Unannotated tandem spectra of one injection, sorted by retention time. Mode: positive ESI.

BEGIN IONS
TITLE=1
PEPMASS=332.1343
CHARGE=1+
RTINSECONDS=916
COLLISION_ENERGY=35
107.1272 4
122.1485 5
127.1440 3
144.9292 7
152.9718 6
156.0604 7
163.1202 7
170.0095 19
173.2136 3
180.1341 66
193.0967 11
201.0238 3
215.1449 5
218.9452 100
243.1330 8
261.0170 41
279.0527 65
286.2030 5
287.8241 14
296.0767 19
297.0483 8
311.1315 2
314.1880 68
315.0829 26
323.2385 12
325.8309 21
END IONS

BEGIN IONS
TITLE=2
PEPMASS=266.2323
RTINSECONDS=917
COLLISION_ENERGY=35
119.1278 3
166.0226 8
167.1286 11
170.7945 2
174.1774 12
187.1808 7
195.0982 4
200.0485 4
202.0124 73
203.0971 8
205.9048 2
215.2268 7
220.0458 4
223.1082 4
224.9510 9
238.0101 100
239.0647 5
243.0331 7
248.0509 19
249.0812 30
250.0350 4
251.0735 3
257.0146 44
257.8733 15
END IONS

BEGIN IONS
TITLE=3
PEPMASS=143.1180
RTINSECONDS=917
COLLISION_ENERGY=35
102.1136 42
107.1314 3
115.0970 5
120.1373 2
125.0341 100
134.0219 4
END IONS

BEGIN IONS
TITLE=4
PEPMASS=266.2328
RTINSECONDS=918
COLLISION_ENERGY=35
119.1559 4
128.0596 3
128.8830 3
138.0411 3
164.0511 3
165.2004 2
166.1158 16
166.9884 3
174.0702 5
195.0887 6
202.0331 51
203.0691 6
209.9047 2
215.0584 8
223.1444 5
225.2697 2
233.1582 4
234.2181 7
235.1496 4
236.0356 2
237.9965 100
239.0701 8
248.1731 22
249.1123 23
250.1737 4
251.3010 8
252.2284 4
258.3195 7
END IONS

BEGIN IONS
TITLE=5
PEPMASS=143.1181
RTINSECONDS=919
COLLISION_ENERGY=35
102.1036 47
107.1077 2
120.1003 4
125.0036 100
134.1705 2
END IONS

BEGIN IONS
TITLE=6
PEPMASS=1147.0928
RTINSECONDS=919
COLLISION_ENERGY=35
718.0294 23
759.9353 57
763.5011 22
926.9735 28
971.9673 52
985.4645 50
1128.9229 25
1130.7380 100
END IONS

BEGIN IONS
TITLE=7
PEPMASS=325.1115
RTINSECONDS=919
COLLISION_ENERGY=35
163.0691 5
212.2205 4
268.1160 87
269.1910 100
282.0884 2
288.8287 8
307.1061 4
316.3170 2
END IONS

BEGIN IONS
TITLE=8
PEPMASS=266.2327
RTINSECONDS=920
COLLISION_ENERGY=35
122.9875 2
138.0180 4
140.1320 2
165.9903 12
167.0774 10
174.1497 4
179.8179 6
189.1523 4
195.0076 3
201.9771 44
202.9654 4
212.1639 3
214.9981 4
220.2461 3
221.1598 4
222.1529 18
223.0490 5
224.9560 4
230.2128 6
234.1994 9
236.2758 3
238.0520 100
239.3033 8
247.9974 13
249.0780 22
250.0235 3
257.3233 55
END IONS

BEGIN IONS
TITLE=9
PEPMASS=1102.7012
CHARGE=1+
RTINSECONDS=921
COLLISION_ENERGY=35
339.1583 6
340.1665 6
391.3725 3
485.3446 15
486.2769 15
487.3115 3
505.3107 3
536.1327 6
607.0690 5
608.1227 5
632.1774 3
647.4804 17
648.3651 28
665.2349 66
666.3081 100
731.5313 3
746.0934 4
817.7893 3
835.1967 5
860.4995 3
875.1444 5
876.3788 3
892.1841 9
893.4523 3
971.4626 4
1044.3164 30
1074.5092 5
1084.4744 40
END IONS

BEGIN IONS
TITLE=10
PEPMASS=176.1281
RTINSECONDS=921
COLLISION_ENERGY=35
90.9805 3
104.0970 6
120.0694 7
130.0528 69
131.0216 4
134.0781 10
135.0741 100
137.1001 6
152.1541 2
153.0323 26
155.1048 12
158.0433 68
159.0778 20
164.0381 11
166.9992 20
END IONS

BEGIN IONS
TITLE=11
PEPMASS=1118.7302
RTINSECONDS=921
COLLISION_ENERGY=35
634.3748 10
792.3788 50
926.3418 32
956.0699 14
956.6747 39
1037.1157 71
1060.2939 100
1081.9990 25
1085.9468 13
1100.1339 16
1100.8756 21
END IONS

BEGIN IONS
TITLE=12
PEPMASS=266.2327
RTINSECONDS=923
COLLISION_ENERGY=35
119.0153 3
136.1151 2
166.0898 7
166.9736 7
174.0774 4
195.0544 4
201.9572 52
206.0277 3
214.2174 2
222.2088 12
223.0883 4
224.1559 3
234.1548 27
238.0302 100
239.0182 3
248.2661 8
249.0871 11
250.2075 16
256.9879 6
END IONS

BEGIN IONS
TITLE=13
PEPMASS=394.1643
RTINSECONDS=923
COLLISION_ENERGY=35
162.1409 5
230.0304 5
248.2015 34
265.0512 100
319.1830 9
376.2017 4
384.7154 2
END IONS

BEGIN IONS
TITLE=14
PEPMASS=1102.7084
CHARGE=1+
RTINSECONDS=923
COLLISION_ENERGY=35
339.2201 5
392.3916 3
485.2835 13
486.2776 17
487.3785 4
504.4979 3
514.2559 3
599.1171 6
607.3711 3
608.4010 6
632.9343 5
647.3540 12
648.3760 19
665.2275 54
666.3242 100
746.5767 3
835.1426 5
860.1317 3
874.2264 4
876.4208 5
891.7787 4
892.4780 11
893.4391 11
971.5256 4
989.5773 4
1044.3868 25
1074.5497 4
1084.6960 42
END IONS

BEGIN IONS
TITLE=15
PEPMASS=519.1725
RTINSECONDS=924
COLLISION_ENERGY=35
327.0264 21
333.1459 14
339.3729 16
357.0765 100
393.8176 22
408.8749 17
423.3546 60
430.2806 17
432.9090 19
437.7794 68
442.2495 84
446.1697 24
454.6523 30
461.6958 26
465.2333 15
471.0057 16
473.2469 20
474.4697 16
475.0738 51
483.2129 35
485.1288 15
486.1148 23
488.4718 30
501.2875 71
502.4680 19
503.3897 36
508.3019 33
510.2711 48
END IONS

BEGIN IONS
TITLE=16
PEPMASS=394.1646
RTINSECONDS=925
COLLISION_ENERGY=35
162.0451 5
229.9572 7
247.2247 4
248.0722 34
265.0560 100
319.1754 8
376.1087 3
END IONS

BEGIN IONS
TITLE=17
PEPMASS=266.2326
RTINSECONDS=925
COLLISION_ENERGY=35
108.0145 24
138.0988 3
166.0602 5
173.9824 5
177.1951 3
180.1839 2
181.1696 2
189.0885 5
195.1176 2
202.1118 73
203.1098 5
206.0383 3
212.1806 56
213.2159 7
221.0797 2
223.0846 8
223.9559 2
231.1008 4
234.0487 22
235.0293 5
238.0471 81
238.8199 3
244.2877 3
248.2178 16
249.2016 19
250.2324 100
257.1420 23
257.8895 7
END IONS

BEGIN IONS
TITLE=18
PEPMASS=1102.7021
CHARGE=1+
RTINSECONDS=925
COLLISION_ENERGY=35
339.2801 6
340.2435 4
356.9559 5
485.1818 18
486.3013 20
487.2513 6
504.2413 6
515.0624 4
536.3300 4
598.3821 4
599.0881 4
607.9163 8
638.2645 3
647.1814 23
648.2571 38
665.2075 86
666.2803 100
746.1522 7
834.2048 7
860.5367 4
876.3193 5
892.3480 7
893.4169 9
971.3677 3
989.3185 7
1044.2769 30
1074.6531 6
1084.5747 56
END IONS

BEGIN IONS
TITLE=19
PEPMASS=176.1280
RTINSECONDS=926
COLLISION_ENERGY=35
91.9082 2
104.1264 3
130.1295 73
132.9501 3
134.9356 100
137.1017 6
148.1474 8
152.0663 3
153.1225 19
158.0112 44
159.1700 17
162.1857 6
END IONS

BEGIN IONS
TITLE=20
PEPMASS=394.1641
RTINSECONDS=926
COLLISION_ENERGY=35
162.1181 7
230.1105 6
247.3127 4
248.1531 34
265.1006 100
319.1105 9
376.1866 3
END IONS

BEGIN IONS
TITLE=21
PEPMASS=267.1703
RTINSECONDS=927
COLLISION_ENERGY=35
250.1185 100
END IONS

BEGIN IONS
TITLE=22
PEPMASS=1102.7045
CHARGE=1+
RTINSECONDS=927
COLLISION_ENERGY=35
339.2681 7
340.2986 4
485.2872 14
486.3007 16
487.3383 8
504.3138 5
505.2495 3
599.3980 3
607.5314 5
608.3238 8
632.2593 5
633.3329 6
637.6448 5
647.3279 28
648.3370 41
665.2892 62
666.2791 100
713.4624 3
746.4656 5
892.3833 18
893.3690 10
940.3701 4
971.5858 6
989.4990 9
1043.5034 5
1044.3984 31
1074.4507 6
1084.4956 51
END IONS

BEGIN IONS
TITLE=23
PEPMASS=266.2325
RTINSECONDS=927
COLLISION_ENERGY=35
108.0502 23
166.0950 9
167.1373 4
174.0268 4
177.0719 4
189.1050 9
195.0934 4
202.0514 38
203.2001 4
212.1495 100
213.1766 4
218.9461 4
222.1880 21
223.0805 4
229.9682 4
231.1688 10
234.1085 21
235.2107 5
238.1024 69
238.9669 7
242.8840 5
248.1044 23
249.0770 20
250.1560 56
251.2984 3
252.1563 4
257.1213 14
257.9274 12
END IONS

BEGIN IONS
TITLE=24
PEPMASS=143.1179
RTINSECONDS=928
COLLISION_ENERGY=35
69.0235 4
100.1130 2
102.1011 49
115.1335 3
120.0484 2
125.0576 100
134.0966 4
END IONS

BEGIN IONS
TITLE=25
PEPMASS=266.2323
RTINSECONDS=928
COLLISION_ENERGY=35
107.9611 23
166.1292 8
167.0920 9
173.9384 12
177.0587 5
185.0494 4
189.0260 11
202.0065 42
203.1613 8
205.1961 8
212.1349 54
213.1115 9
219.0872 6
220.2257 5
222.1210 31
230.1191 3
231.0611 17
234.0849 9
234.8614 6
236.8540 4
237.9335 100
239.0251 3
248.0876 37
249.0359 25
250.0575 25
250.8113 4
258.2167 3
259.9832 7
END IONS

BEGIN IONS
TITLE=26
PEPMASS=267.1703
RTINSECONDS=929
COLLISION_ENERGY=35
250.1541 100
END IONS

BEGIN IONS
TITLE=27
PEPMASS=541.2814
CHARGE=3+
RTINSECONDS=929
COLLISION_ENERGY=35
482.1785 2
491.3260 12
497.9473 4
509.6827 7
525.6855 5
680.0729 4
736.5108 100
737.4709 2
END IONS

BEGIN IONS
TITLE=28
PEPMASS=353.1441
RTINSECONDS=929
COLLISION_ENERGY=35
164.9613 9
177.1161 21
178.1987 34
190.8462 10
193.2132 9
210.9632 9
233.1655 22
250.1563 20
255.2694 30
260.8817 15
263.8056 21
267.1321 9
268.2914 10
270.0628 12
271.9600 28
284.2308 9
301.2265 16
308.1483 100
315.3539 17
317.0644 35
320.2355 12
331.3874 9
335.1606 95
336.3105 30
338.0464 10
341.0544 14
344.0068 70
344.7952 18
END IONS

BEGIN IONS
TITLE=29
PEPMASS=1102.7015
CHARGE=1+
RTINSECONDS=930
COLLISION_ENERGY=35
339.3086 6
340.2910 4
357.1897 3
391.1822 4
422.3959 4
485.1622 11
486.2282 21
487.2761 6
504.0120 4
514.0062 4
598.3279 4
607.4169 9
608.2423 8
647.1599 20
648.2701 23
665.1834 74
666.2809 100
745.0175 4
745.6672 3
746.2736 6
892.4583 17
893.4375 12
970.9321 5
973.0796 3
989.5374 9
1043.8438 10
1044.5500 27
1084.4916 44
END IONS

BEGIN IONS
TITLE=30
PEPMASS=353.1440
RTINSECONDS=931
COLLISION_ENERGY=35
177.0514 6
222.1573 10
232.9884 15
255.2252 14
256.8972 8
272.1173 17
279.1911 10
283.0600 8
293.0885 16
295.1440 6
304.2207 10
307.1081 23
308.0679 100
309.2414 9
312.3238 14
322.0023 6
322.6927 6
323.3124 11
324.0758 5
325.1145 12
326.7463 9
330.1558 11
335.0665 65
336.0822 12
336.7559 7
338.1643 6
344.0766 98
344.8754 29
END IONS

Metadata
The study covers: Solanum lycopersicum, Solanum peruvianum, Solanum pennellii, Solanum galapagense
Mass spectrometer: LTQ-FT (Thermo Fisher Scientific)
This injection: tissue: fruit; organism: Solanum habrochaites; cultivar: LA1777
Project: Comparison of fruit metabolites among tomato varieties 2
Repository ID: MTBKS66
